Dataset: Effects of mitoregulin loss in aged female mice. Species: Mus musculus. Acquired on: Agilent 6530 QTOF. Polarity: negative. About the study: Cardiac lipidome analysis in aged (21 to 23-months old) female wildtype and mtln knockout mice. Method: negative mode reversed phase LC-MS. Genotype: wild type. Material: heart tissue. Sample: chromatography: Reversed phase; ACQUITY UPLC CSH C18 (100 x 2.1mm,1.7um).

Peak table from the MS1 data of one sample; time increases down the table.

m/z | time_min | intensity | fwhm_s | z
221.2 | 1.88 | 3.8e2 | 9 | -
500.3 | 1.91 | 3.9e2 | 13 | -
318.7 | 1.93 | 4.1e2 | 58 | -
362.2 | 1.97 | 3.1e2 | 8 | -
295.2 | 2.07 | 2.8e2 | 7 | -
388.3 | 2.13 | 3.4e2 | 9 | -
144.1 | 2.15 | 3.1e2 | 6 | -
468.3 | 2.17 | 3.3e2 | 6 | -
339.2 | 2.20 | 5.4e2 | 21 | -
591.3 | 2.28 | 4.6e2 | 14 | -
648.3 | 2.30 | 4.8e2 | 14 | -
297.2 | 2.32 | 3.9e2 | 11 | -
623.3 | 2.34 | 3.7e2 | 11 | -
377.3 | 2.34 | 2.8e2 | 14 | -
1035.7 | 2.39 | 4.9e2 | 9 | 1
583.3 | 2.39 | 3.5e2 | 11 | -
543.3 | 2.42 | 3.0e2 | 7 | -
188.1 | 2.52 | 3.2e2 | 4 | -
297.2 | 2.69 | 5.0e2 | 31 | -
478.3 | 2.69 | 3.8e2 | 10 | -
144.1 | 2.74 | 5.0e2 | 26 | -
188.1 | 2.74 | 2.9e2 | 9 | -
436.3 | 2.79 | 4.4e2 | 12 | -
407.1 | 2.99 | 3.1e2 | 9 | -
799.3 | 3.27 | 2.9e2 | 10 | -
302.2 | 3.33 | 3.8e2 | 9 | -
318.7 | 3.37 | 3.9e2 | 51 | -
508.3 | 3.48 | 3.4e2 | 10 | -
636.3 | 3.51 | 5.1e2 | 12 | -
472.4 | 3.60 | 2.3e2 | 6 | -
277.2 | 3.61 | 4.3e2 | 14 | -
370.3 | 3.64 | 3.8e2 | 4 | -
564.3 | 3.66 | 5.4e2 | 11 | -
727.4 | 3.67 | 3.3e2 | 5 | -
673.3 | 3.69 | 4.6e2 | 4 | -
653.4 | 3.77 | 5.1e2 | 6 | -
691.4 | 3.77 | 3.9e2 | 4 | -
783.3 | 3.78 | 4.2e2 | 5 | -
757.6 | 3.79 | 4.8e2 | 6 | -
253.2 | 3.84 | 3.7e2 | 3 | -
473.3 | 3.87 | 4.5e2 | 29 | -
367.2 | 3.89 | 5.0e2 | 9 | -
124.0 | 3.91 | 5.1e2 | 8 | -
325.2 | 3.91 | 3.5e2 | 6 | -
666.5 | 3.91 | 2.7e2 | 4 | -
311.2 | 3.95 | 3.4e2 | 14 | -
680.3 | 3.96 | 4.9e2 | 35 | -
723.4 | 4.01 | 4.9e2 | 9 | -
373.2 | 4.01 | 3.3e2 | 4 | -
325.2 | 4.02 | 3.7e2 | 4 | -
331.2 | 4.06 | 4.0e2 | 7 | -
299.3 | 4.06 | 3.6e2 | 4 | -
445.2 | 4.09 | 4.6e2 | 5 | -
477.3 | 4.09 | 3.0e2 | 4 | -
726.3 | 4.10 | 4.2e2 | 4 | -
463.3 | 4.11 | 3.5e2 | 4 | -
649.1 | 4.11 | 3.3e2 | 3 | -
459.2 | 4.16 | 5.0e2 | 6 | -
305.2 | 4.23 | 5.1e2 | 5 | -
355.3 | 4.24 | 3.6e2 | 4 | -
375.2 | 4.24 | 3.3e2 | 4 | -
510.4 | 4.25 | 4.5e2 | 6 | -
635.4 | 4.28 | 4.0e2 | 4 | -
596.4 | 4.28 | 3.4e2 | 5 | -
318.7 | 4.34 | 2.2e2 | 6 | -
305.2 | 4.38 | 5.3e2 | 6 | -
533.3 | 4.40 | 4.8e2 | 4 | -
374.3 | 4.40 | 4.6e2 | 3 | -
594.5 | 4.41 | 4.6e2 | 4 | -
820.5 | 4.41 | 3.9e2 | 4 | -
533.5 | 4.41 | 3.6e2 | 4 | -
327.2 | 4.41 | 3.4e2 | 9 | -
299.3 | 4.42 | 4.3e2 | 9 | -
437.3 | 4.42 | 4.1e2 | 4 | -
854.5 | 4.42 | 2.9e2 | 4 | -
670.5 | 4.42 | 2.6e2 | 5 | -
838.5 | 4.43 | 3.6e2 | 4 | -
836.5 | 4.43 | 3.1e2 | 4 | -
367.2 | 4.44 | 5.2e2 | 6 | -
323.2 | 4.44 | 4.8e2 | 6 | -
669.4 | 4.46 | 4.4e2 | 6 | -
947.6 | 4.46 | 4.2e2 | 3 | -
419.3 | 4.46 | 2.9e2 | 5 | -
485.3 | 4.47 | 4.3e2 | 16 | -
875.5 | 4.50 | 4.9e2 | 3 | -
581.3 | 4.50 | 3.6e2 | 3 | -
446.3 | 4.50 | 3.5e2 | 5 | -
722.6 | 4.55 | 5.1e2 | 4 | -
564.3 | 4.55 | 4.6e2 | 3 | -
859.5 | 4.56 | 2.9e2 | 3 | -
492.3 | 4.60 | 4.3e2 | 4 | -
735.3 | 4.69 | 4.7e2 | 4 | -
760.4 | 4.70 | 4.9e2 | 5 | -
825.3 | 4.70 | 3.1e2 | 4 | -
493.3 | 4.76 | 3.4e2 | 4 | -
269.2 | 4.80 | 3.7e2 | 3 | -
839.5 | 4.86 | 4.8e2 | 6 | -
276.8 | 4.88 | 3.6e2 | 14 | -
318.7 | 4.92 | 2.7e2 | 10 | -
815.5 | 4.93 | 3.6e2 | 6 | -
931.6 | 4.95 | 4.3e2 | 3 | -
624.4 | 4.96 | 3.0e2 | 3 | -
404.3 | 5.05 | 3.8e2 | 4 | -
585.3 | 5.06 | 5.3e2 | 5 | 1
584.4 | 5.18 | 4.6e2 | 3 | -
870.7 | 5.18 | 4.5e2 | 3 | -
242.2 | 5.20 | 3.4e2 | 4 | -
485.3 | 5.20 | 2.7e2 | 8 | -
1023.6 | 5.21 | 4.4e2 | 3 | -
602.4 | 5.23 | 5.4e2 | 4 | -
100.9 | 5.23 | 4.2e2 | 11 | -
473.3 | 5.23 | 3.2e2 | 6 | -
710.4 | 5.28 | 3.6e2 | 3 | -
870.5 | 5.34 | 4.3e2 | 7 | -
255.2 | 5.36 | 2.9e2 | 13 | -
978.6 | 5.40 | 4.3e2 | 4 | -
580.3 | 5.43 | 5.1e2 | 4 | -
318.7 | 5.50 | 2.5e2 | 5 | -
553.2 | 5.52 | 4.2e2 | 4 | -
820.5 | 5.53 | 3.1e2 | 5 | -
846.5 | 5.59 | 5.2e2 | 11 | 1
346.2 | 5.63 | 5.0e2 | 4 | -
894.6 | 5.64 | 4.8e2 | 11 | -
811.4 | 5.65 | 3.6e2 | 3 | -
895.6 | 5.68 | 2.7e2 | 6 | -
869.5 | 5.71 | 3.9e2 | 5 | 1
817.5 | 5.73 | 5.2e2 | 5 | 1
501.2 | 5.75 | 3.3e2 | 6 | -
652.5 | 5.77 | 3.4e2 | 6 | -
866.6 | 5.79 | 4.1e2 | 5 | -
807.5 | 5.79 | 3.0e2 | 15 | -
793.5 | 5.79 | 2.6e2 | 7 | -
846.5 | 5.84 | 3.3e2 | 6 | -
445.2 | 5.85 | 3.0e2 | 26 | -
440.4 | 5.86 | 5.4e2 | 4 | -
449.3 | 5.89 | 4.1e2 | 55 | -
743.5 | 5.89 | 4.1e2 | 11 | -
798.5 | 5.89 | 3.6e2 | 9 | -
409.3 | 5.94 | 4.2e2 | 16 | -
899.6 | 5.94 | 4.1e2 | 5 | -
377.3 | 5.94 | 3.4e2 | 37 | -
894.6 | 5.96 | 3.6e2 | 6 | -
875.6 | 5.98 | 2.9e2 | 4 | -
705.4 | 6.01 | 2.7e2 | 5 | -
634.4 | 6.05 | 3.4e2 | 4 | -
907.5 | 6.09 | 3.6e2 | 5 | -
761.5 | 6.11 | 3.4e2 | 4 | -
860.5 | 6.13 | 4.7e2 | 6 | -
1205.7 | 6.15 | 4.0e2 | 6 | 1
916.5 | 6.15 | 3.3e2 | 6 | -
1336.7 | 6.16 | 4.0e2 | 3 | -
786.5 | 6.16 | 3.3e2 | 5 | -
1207.8 | 6.22 | 4.1e2 | 3 | -
1135.7 | 6.23 | 4.4e2 | 4 | -
814.5 | 6.24 | 3.1e2 | 5 | -
1590.1 | 6.27 | 5.2e2 | 4 | 1
804.5 | 6.27 | 4.1e2 | 4 | -
821.5 | 6.29 | 5.1e2 | 6 | -
797.5 | 6.29 | 3.6e2 | 4 | -
819.5 | 6.30 | 5.4e2 | 4 | -
816.5 | 6.33 | 3.1e2 | 6 | -
1119.7 | 6.34 | 3.9e2 | 3 | -
807.5 | 6.35 | 3.3e2 | 6 | -
720.5 | 6.36 | 3.0e2 | 4 | -
832.5 | 6.39 | 4.5e2 | 20 | -
924.6 | 6.40 | 5.1e2 | 4 | -
525.5 | 6.40 | 4.6e2 | 5 | -
584.3 | 6.49 | 3.8e2 | 9 | -
624.2 | 6.49 | 2.5e2 | 7 | -
996.7 | 6.56 | 4.4e2 | 3 | -
894.6 | 6.59 | 3.7e2 | 6 | -
713.5 | 6.60 | 3.1e2 | 4 | -
725.5 | 6.62 | 3.9e2 | 4 | -
784.5 | 6.65 | 3.7e2 | 4 | -
1179.7 | 6.67 | 3.3e2 | 3 | -
377.3 | 6.67 | 3.1e2 | 7 | -
902.6 | 6.68 | 3.8e2 | 5 | -
734.5 | 6.72 | 4.0e2 | 4 | -
919.5 | 6.73 | 3.6e2 | 11 | -
1546.1 | 6.73 | 3.2e2 | 4 | -
924.6 | 6.76 | 5.2e2 | 11 | 1
694.5 | 6.76 | 4.8e2 | 10 | -
235.8 | 6.76 | 4.5e2 | 4 | -
137.3 | 6.76 | 4.1e2 | 3 | -
235.6 | 6.76 | 3.3e2 | 3 | -
137.4 | 6.76 | 3.2e2 | 3 | -
235.7 | 6.78 | 4.4e2 | 4 | -
137.2 | 6.78 | 4.3e2 | 4 | -
137.1 | 6.78 | 3.2e2 | 4 | -
969.6 | 6.79 | 4.3e2 | 3 | -
1602.1 | 6.86 | 3.8e2 | 3 | 1
743.5 | 6.87 | 3.1e2 | 3 | -
797.5 | 6.88 | 5.4e2 | 4 | -
736.5 | 6.88 | 4.9e2 | 4 | -
866.5 | 6.88 | 4.0e2 | 3 | -
875.6 | 6.88 | 3.4e2 | 9 | -
865.5 | 6.88 | 3.3e2 | 3 | -
893.6 | 6.88 | 3.3e2 | 3 | -
984.7 | 6.88 | 3.1e2 | 4 | -
820.5 | 6.90 | 3.9e2 | 4 | -
769.5 | 6.90 | 3.6e2 | 3 | -
803.5 | 6.90 | 3.4e2 | 3 | -
709.5 | 6.91 | 4.1e2 | 3 | -
1001.7 | 6.91 | 4.1e2 | 4 | 1
491.4 | 6.91 | 3.3e2 | 9 | -
325.2 | 6.91 | 2.9e2 | 4 | -
113.0 | 6.92 | 3.8e2 | 6 | -
165.0 | 6.92 | 2.8e2 | 3 | -
810.6 | 6.93 | 5.1e2 | 6 | 1
661.4 | 6.93 | 4.3e2 | 6 | -
643.3 | 6.94 | 5.2e2 | 5 | -
631.3 | 6.94 | 4.3e2 | 4 | -
443.2 | 6.95 | 4.5e2 | 6 | -
569.3 | 6.95 | 4.2e2 | 4 | -
894.5 | 6.97 | 4.3e2 | 11 | -
848.5 | 7.05 | 4.1e2 | 6 | -
832.5 | 7.07 | 4.8e2 | 4 | -
1584.1 | 7.10 | 4.3e2 | 6 | 1
1616.1 | 7.10 | 3.1e2 | 3 | 1
1642.1 | 7.11 | 5.0e2 | 5 | 1
1612.1 | 7.11 | 3.8e2 | 10 | -
908.6 | 7.13 | 5.0e2 | 5 | -
870.5 | 7.16 | 3.2e2 | 4 | -
1622.1 | 7.18 | 3.9e2 | 11 | 1
1574.1 | 7.18 | 3.2e2 | 3 | -
1618.1 | 7.19 | 4.7e2 | 4 | 1
688.5 | 7.19 | 3.6e2 | 5 | -
934.6 | 7.22 | 2.8e2 | 3 | -
1528.0 | 7.23 | 3.8e2 | 4 | 1
799.5 | 7.24 | 5.2e2 | 4 | -
1620.1 | 7.24 | 5.2e2 | 9 | 1
1522.1 | 7.24 | 4.4e2 | 4 | 1
794.5 | 7.24 | 3.6e2 | 6 | -
824.5 | 7.25 | 4.5e2 | 9 | -
301.2 | 7.25 | 4.1e2 | 13 | -
823.5 | 7.26 | 3.7e2 | 6 | -
443.2 | 7.27 | 5.2e2 | 12 | -
1132.8 | 7.27 | 3.8e2 | 4 | -
1557.1 | 7.29 | 4.0e2 | 14 | 1
635.4 | 7.29 | 3.6e2 | 4 | -
818.5 | 7.29 | 3.3e2 | 9 | -
492.4 | 7.29 | 2.4e2 | 4 | -
993.6 | 7.30 | 3.6e2 | 4 | 1
1517.1 | 7.32 | 4.3e2 | 4 | 1
1573.1 | 7.32 | 2.6e2 | 4 | -
904.6 | 7.37 | 3.2e2 | 11 | -
760.5 | 7.37 | 3.0e2 | 6 | -
1510.0 | 7.38 | 3.4e2 | 4 | -
1536.0 | 7.39 | 4.5e2 | 9 | 1
1553.1 | 7.42 | 4.6e2 | 9 | -
875.5 | 7.42 | 3.4e2 | 5 | -
751.5 | 7.42 | 3.0e2 | 5 | -
899.6 | 7.44 | 3.6e2 | 3 | -
1581.1 | 7.44 | 2.6e2 | 7 | -
974.7 | 7.45 | 4.2e2 | 4 | -
568.5 | 7.46 | 3.6e2 | 4 | -
1564.1 | 7.48 | 4.5e2 | 9 | 1
1568.1 | 7.48 | 3.2e2 | 4 | 1
900.4 | 7.49 | 4.2e2 | 4 | -
1578.1 | 7.50 | 3.4e2 | 4 | -
1566.1 | 7.51 | 3.4e2 | 5 | -
751.5 | 7.53 | 3.3e2 | 3 | -
113.0 | 7.53 | 2.8e2 | 4 | -
443.2 | 7.55 | 5.3e2 | 6 | -
1580.1 | 7.57 | 3.8e2 | 14 | 1
1598.1 | 7.61 | 4.8e2 | 6 | 1
870.6 | 7.61 | 3.7e2 | 6 | -
895.6 | 7.61 | 3.1e2 | 5 | -
1688.2 | 7.62 | 3.4e2 | 4 | 1
960.5 | 7.62 | 2.9e2 | 8 | -
869.6 | 7.64 | 4.7e2 | 9 | -
1624.1 | 7.69 | 4.6e2 | 4 | 1
787.5 | 7.69 | 3.0e2 | 7 | -
846.5 | 7.71 | 2.6e2 | 3 | -
1087.7 | 7.72 | 4.0e2 | 4 | -
586.3 | 7.74 | 5.1e2 | 12 | -
797.6 | 7.74 | 3.1e2 | 6 | -
768.5 | 7.74 | 2.7e2 | 4 | -
866.6 | 7.76 | 5.3e2 | 6 | -
876.6 | 7.76 | 4.2e2 | 12 | -
786.5 | 7.77 | 3.2e2 | 8 | -
874.6 | 7.78 | 4.1e2 | 9 | -
744.6 | 7.78 | 4.0e2 | 4 | -
863.6 | 7.78 | 3.7e2 | 5 | -
1534.1 | 7.78 | 3.2e2 | 4 | 1
824.6 | 7.78 | 2.9e2 | 3 | -
839.6 | 7.81 | 3.7e2 | 6 | -
864.6 | 7.81 | 3.6e2 | 6 | -
827.6 | 7.82 | 3.8e2 | 6 | -
844.6 | 7.85 | 3.5e2 | 3 | -
664.4 | 7.94 | 4.8e2 | 6 | -
1516.1 | 7.94 | 3.0e2 | 3 | -
1567.1 | 7.96 | 4.6e2 | 4 | 1
1540.1 | 7.97 | 3.4e2 | 4 | 1
936.6 | 8.00 | 3.3e2 | 3 | -
726.5 | 8.03 | 3.6e2 | 8 | -
786.5 | 8.04 | 2.8e2 | 11 | -
689.5 | 8.07 | 5.2e2 | 4 | -
625.5 | 8.07 | 4.2e2 | 4 | -
1614.1 | 8.10 | 3.6e2 | 4 | 1
780.6 | 8.10 | 2.8e2 | 6 | -
1586.1 | 8.14 | 3.6e2 | 4 | -
1510.1 | 8.16 | 3.3e2 | 5 | 1
1573.1 | 8.16 | 2.6e2 | 4 | -
841.6 | 8.19 | 3.3e2 | 9 | -
113.0 | 8.22 | 4.1e2 | 8 | -
1579.1 | 8.23 | 2.8e2 | 5 | -
712.5 | 8.26 | 3.3e2 | 3 | -
1586.1 | 8.27 | 5.4e2 | 6 | 1
749.5 | 8.27 | 3.2e2 | 5 | -
1608.1 | 8.28 | 3.7e2 | 7 | 1
1526.1 | 8.30 | 4.4e2 | 5 | 1
853.6 | 8.39 | 4.9e2 | 113 | -
585.5 | 8.39 | 2.9e2 | 4 | -
491.4 | 8.40 | 3.4e2 | 13 | -
803.6 | 8.41 | 4.4e2 | 28 | -
1233.7 | 8.44 | 3.3e2 | 5 | -
1586.1 | 8.46 | 5.4e2 | 4 | 1
704.4 | 8.48 | 3.1e2 | 4 | -
858.6 | 8.49 | 3.6e2 | 10 | -
730.5 | 8.51 | 3.7e2 | 7 | -
871.6 | 8.55 | 5.1e2 | 8 | 1
1509.2 | 8.55 | 4.5e2 | 4 | 1
1535.2 | 8.55 | 3.8e2 | 4 | 1
909.6 | 8.55 | 3.5e2 | 8 | -
1562.2 | 8.55 | 3.1e2 | 3 | -
875.6 | 8.57 | 3.0e2 | 9 | -
1539.1 | 8.57 | 2.6e2 | 4 | -
1565.2 | 8.58 | 4.3e2 | 5 | 1
749.5 | 8.60 | 3.7e2 | 16 | -
703.5 | 8.60 | 2.7e2 | 4 | -
1591.2 | 8.61 | 3.8e2 | 5 | 1
1594.2 | 8.62 | 3.5e2 | 4 | 1
1644.3 | 8.66 | 2.8e2 | 4 | -
786.5 | 8.66 | 2.6e2 | 22 | -
1617.2 | 8.67 | 3.0e2 | 4 | 1
822.6 | 8.67 | 2.8e2 | 6 | -
765.5 | 8.67 | 2.3e2 | 5 | -
909.6 | 8.74 | 3.0e2 | 5 | -
844.6 | 8.74 | 2.8e2 | 5 | -
1185.7 | 8.78 | 5.1e2 | 7 | 1
691.6 | 8.81 | 4.7e2 | 4 | -
377.3 | 8.81 | 2.7e2 | 12 | -
729.6 | 8.83 | 4.4e2 | 12 | -
720.5 | 8.83 | 4.1e2 | 4 | -
884.6 | 8.87 | 4.7e2 | 17 | -
882.6 | 8.90 | 3.8e2 | 6 | -
444.2 | 8.92 | 3.7e2 | 15 | -
753.6 | 8.92 | 3.3e2 | 7 | -
812.5 | 8.93 | 4.4e2 | 6 | -
629.5 | 8.96 | 3.0e2 | 5 | -
663.5 | 8.98 | 4.2e2 | 3 | -
857.7 | 8.99 | 5.0e2 | 8 | -
796.6 | 8.99 | 2.5e2 | 6 | -
885.6 | 9.00 | 4.1e2 | 9 | -
849.7 | 9.02 | 4.3e2 | 6 | -
892.6 | 9.02 | 3.5e2 | 6 | -
816.6 | 9.09 | 2.9e2 | 5 | -
884.6 | 9.11 | 3.0e2 | 4 | -
793.6 | 9.13 | 4.2e2 | 45 | -
1367.1 | 9.13 | 3.7e2 | 4 | -
663.5 | 9.15 | 2.7e2 | 3 | -
723.5 | 9.16 | 2.4e2 | 6 | -
491.4 | 9.25 | 4.1e2 | 45 | -
614.5 | 9.30 | 4.5e2 | 6 | -
694.5 | 9.31 | 3.3e2 | 4 | -
1187.7 | 9.32 | 2.9e2 | 5 | -
934.7 | 9.34 | 3.2e2 | 5 | -
846.7 | 9.36 | 5.2e2 | 6 | 1
667.6 | 9.39 | 4.7e2 | 6 | -
733.5 | 9.39 | 4.7e2 | 10 | -
818.7 | 9.39 | 3.4e2 | 3 | -
786.5 | 9.39 | 3.1e2 | 5 | -
640.5 | 9.42 | 4.2e2 | 6 | -
822.6 | 9.42 | 3.3e2 | 6 | -
913.6 | 9.42 | 3.0e2 | 5 | -
749.5 | 9.42 | 2.9e2 | 10 | -
768.5 | 9.42 | 2.9e2 | 7 | -
848.6 | 9.43 | 3.3e2 | 6 | -
821.6 | 9.43 | 3.3e2 | 4 | -
529.5 | 9.43 | 2.8e2 | 4 | -
581.5 | 9.45 | 3.1e2 | 12 | -
730.6 | 9.48 | 4.2e2 | 9 | -
886.7 | 9.50 | 2.7e2 | 5 | -
807.6 | 9.56 | 3.3e2 | 5 | -
846.6 | 9.57 | 4.6e2 | 6 | -
623.6 | 9.60 | 4.5e2 | 4 | -
705.5 | 9.61 | 5.1e2 | 6 | -
689.5 | 9.61 | 4.8e2 | 4 | -
596.6 | 9.63 | 4.2e2 | 4 | -
316.7 | 9.64 | 3.1e2 | 11 | -
756.6 | 9.67 | 4.6e2 | 13 | -
687.5 | 9.67 | 4.3e2 | 6 | -
801.6 | 9.68 | 3.5e2 | 3 | -
719.7 | 9.69 | 4.7e2 | 5 | -
723.5 | 9.70 | 4.3e2 | 7 | -
886.7 | 9.70 | 3.2e2 | 6 | -
717.6 | 9.73 | 3.0e2 | 4 | -
936.6 | 9.74 | 2.8e2 | 4 | -
622.6 | 9.75 | 5.4e2 | 6 | -
